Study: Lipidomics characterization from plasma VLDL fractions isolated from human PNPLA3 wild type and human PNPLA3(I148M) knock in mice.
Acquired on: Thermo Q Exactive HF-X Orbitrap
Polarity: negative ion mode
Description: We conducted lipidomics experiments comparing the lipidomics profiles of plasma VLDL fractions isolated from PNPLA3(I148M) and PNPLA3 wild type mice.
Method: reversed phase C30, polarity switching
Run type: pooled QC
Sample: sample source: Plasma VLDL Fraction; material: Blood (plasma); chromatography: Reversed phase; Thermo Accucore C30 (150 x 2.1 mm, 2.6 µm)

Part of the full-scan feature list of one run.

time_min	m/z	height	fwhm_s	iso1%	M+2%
22.02	590.8320	2.5e4	45	-	-
22.02	718.5741	2.4e4	12	-	-
22.02	226.0072	2.1e4	8	-	-
22.02	450.9935	2.1e4	14	-	-
22.03	451.4160	2.5e4	6	-	-
22.04	427.4063	2.1e4	3	-	-
22.04	539.8643	2.1e4	15	-	-
22.05	807.7645	2.8e4	23	-	-
22.05	479.4472	2.7e4	11	-	-
22.05	481.3324	2.3e4	30	-	-
22.05	718.6117	2.1e4	18	-	-
22.05	302.5985	2.1e4	6	-	-
22.05	584.5352	2.3e4	9	-	-
22.06	511.5006	2.5e4	22	-	-
22.07	770.7151	4.8e4	83	-	-
22.07	662.5392	2.6e4	27	-	-
22.08	280.9454	2.4e4	14	-	-
22.08	201.1128	2.2e4	11	-	-
22.08	638.5988	2.2e4	8	-	-
22.08	378.1535	2.1e4	4	-	-
22.08	703.6204	2.6e4	23	-	-
22.08	852.8476	2.5e4	19	-	-
22.08	313.1750	2.3e4	11	-	-
22.09	747.7605	5.9e4	88	-	-
22.09	597.5486	3.4e4	5	-	-
22.09	663.5507	2.9e4	16	-	-
22.09	316.9089	2.5e4	69	-	-
22.09	553.5215	2.2e4	5	-	-
22.09	759.6829	2.2e4	10	-	-
22.11	620.5291	2.8e4	16	-	-
22.11	674.5792	2.7e4	21	-	-
22.11	844.7334	2.5e4	13	-	-
22.12	370.3409	2.4e4	7	-	-
22.12	714.6231	2.4e4	7	-	-
22.12	581.4577	2.4e4	21	-	-
22.12	257.0519	2.3e4	12	-	-
22.12	824.8162	3.6e4	84	-	-
22.12	673.5828	3.5e4	7	-	-
22.12	537.4334	2.3e4	26	-	-
22.13	450.9935	2.0e4	4	-	-
22.14	593.4951	3.0e4	31	-	-
22.14	633.4604	2.5e4	7	-	-
22.15	671.5654	2.3e4	4	-	-
22.16	908.9102	2.2e4	5	-	-
22.16	485.9580	2.2e4	5	-	-
22.16	684.6060	3.0e4	12	-	-
22.16	248.9880	2.7e4	11	-	-
22.16	280.9456	2.4e4	9	-	-
22.17	584.5353	2.3e4	5	-	-
22.17	203.9406	2.1e4	3	-	-
22.18	817.8391	4.2e4	107	-	-
22.18	214.5325	2.9e4	15	-	-
22.18	871.7614	2.6e4	11	-	-
22.18	441.4223	2.3e4	2	-	-
22.18	206.9422	2.2e4	5	-	-
22.19	823.8128	5.2e4	65	-	-
22.19	826.7778	3.1e4	85	-	-
22.19	859.8858	2.7e4	36	-	-
22.19	312.9069	2.3e4	5	-	-
22.19	314.9077	2.8e4	41	-	-
22.19	676.5458	2.5e4	9	-	-
22.20	213.1130	2.3e4	4	-	-
22.20	779.7867	2.1e4	3	-	-
22.20	553.8800	2.1e4	11	-	-
22.20	396.1464	2.1e4	7	-	-
22.21	852.8472	3.0e4	40	-	-
22.21	427.3794	2.6e4	5	-	-
22.21	500.4217	2.6e4	5	-	-
22.21	597.5482	2.3e4	5	-	-
22.21	507.4783	2.2e4	10	-	-
22.21	283.2645	2.1e4	13	-	-
22.22	693.6580	2.6e4	15	-	-
22.22	592.4517	2.3e4	7	-	-
22.23	581.4578	2.6e4	4	-	-
22.23	302.5997	2.6e4	4	-	-
22.23	633.4611	2.2e4	6	-	-
22.23	601.4877	2.2e4	7	-	-
22.23	552.4302	2.7e4	16	-	-
22.23	201.1128	2.2e4	5	-	-
22.24	851.8439	4.0e4	91	-	-
22.24	665.6270	3.2e4	30	-	-
22.24	248.9046	2.5e4	8	-	-
22.24	507.9004	2.5e4	12	-	-
22.24	227.0051	2.5e4	27	-	-
22.25	248.8982	4.0e4	18	-	-
22.25	483.9612	2.6e4	3	-	-
22.25	338.1975	2.4e4	16	-	-
22.25	521.9156	2.1e4	9	-	-
22.26	779.7330	3.6e4	44	60	-
22.26	668.6100	3.3e4	11	-	-
22.26	441.4224	2.6e4	17	-	-
22.26	707.6926	2.4e4	53	-	-
22.26	497.4850	2.1e4	17	-	-
22.26	533.4709	2.1e4	5	-	-
22.27	349.8748	2.8e4	13	-	-
22.27	881.8364	2.6e4	32	-	-
22.27	483.4240	2.6e4	27	-	-
22.27	570.8250	2.4e4	8	-	-
22.27	407.1875	2.7e4	63	-	-
22.27	871.7618	2.4e4	15	-	-
